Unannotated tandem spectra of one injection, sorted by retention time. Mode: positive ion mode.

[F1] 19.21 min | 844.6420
184.0397[72],409.4545[20],502.5245[45],503.4815[22],661.6276[42],759.7487[57],773.7609[45],780.3412[20],784.6902[35],785.6811[273],786.7424[999],804.3425[35],806.6584[432],807.7756[220],809.9011[24],826.7596[47],830.8055[43],831.7770[20]

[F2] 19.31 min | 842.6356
146.9816[427],184.0731[460],342.9514[37],471.7745[45],498.6070[52],631.1497[40],637.5213[193],642.0994[43],644.8641[38],653.2994[49],655.4108[43],659.5001[999],702.5008[46],783.4908[191]

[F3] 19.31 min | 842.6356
659.5461[139],783.5317[999],784.6307[395]

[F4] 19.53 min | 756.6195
124.9996[30],184.0731[999],185.0767[325],186.0775[230],187.0810[28]

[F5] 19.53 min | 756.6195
184.0384[999],185.0579[344],186.0488[218],631.5643[35],632.5460[41]

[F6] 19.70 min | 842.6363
184.0881[151],462.4683[31],528.4747[42],550.5025[32],657.6814[26],659.4557[43],701.5145[49],767.7379[27],782.6397[137],783.6454[999],784.6884[535],806.6832[37],807.7743[20],810.8096[22],824.6636[28]

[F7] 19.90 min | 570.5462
121.1278[27],125.1336[30],135.0970[87],137.1029[53],149.1806[56],153.1903[25],158.1632[36],163.1943[35],172.1999[38],207.1986[35],225.2061[415],254.3174[203],271.2990[58],272.2609[999],283.2139[27],328.3141[146],371.2799[28],496.5092[124],514.6501[28],552.4246[51],553.5005[206]

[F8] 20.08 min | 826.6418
113.0494[43],184.0732[999],203.0477[52],205.9120[47],261.1530[54],288.3073[48],316.1545[46],371.0346[50],384.6580[48],392.6682[53],396.0818[52],445.0672[52],464.3491[94],470.9237[46],523.2689[56],571.3669[49],671.2922[55],720.7986[52]

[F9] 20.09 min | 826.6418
184.1886[147],462.3741[142],464.3954[221],520.5432[89],544.3691[79],553.7540[63],641.8531[66],643.6210[191],681.7281[87],741.7526[123],764.7829[85],766.8087[215],767.5915[999],768.7322[362],782.7499[63],783.7094[65],791.6839[153],794.8262[235],795.6838[107],796.6976[123],808.8235[229],809.8171[84]

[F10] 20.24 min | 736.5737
124.9997[28],184.0732[999],185.0768[246],186.0775[100]

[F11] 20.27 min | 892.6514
490.4240[57],550.4993[21],611.6007[24],756.7433[60],761.6960[83],804.0244[30],832.6578[54],833.6862[110],834.7029[999],857.6356[20],874.7418[41]

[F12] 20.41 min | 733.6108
184.0730[999],185.0766[262],186.0774[108]

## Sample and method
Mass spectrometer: LTQ Velos ETD
Run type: pooled QC
Method: LC-MS/MS lipidomics positive mode
Title: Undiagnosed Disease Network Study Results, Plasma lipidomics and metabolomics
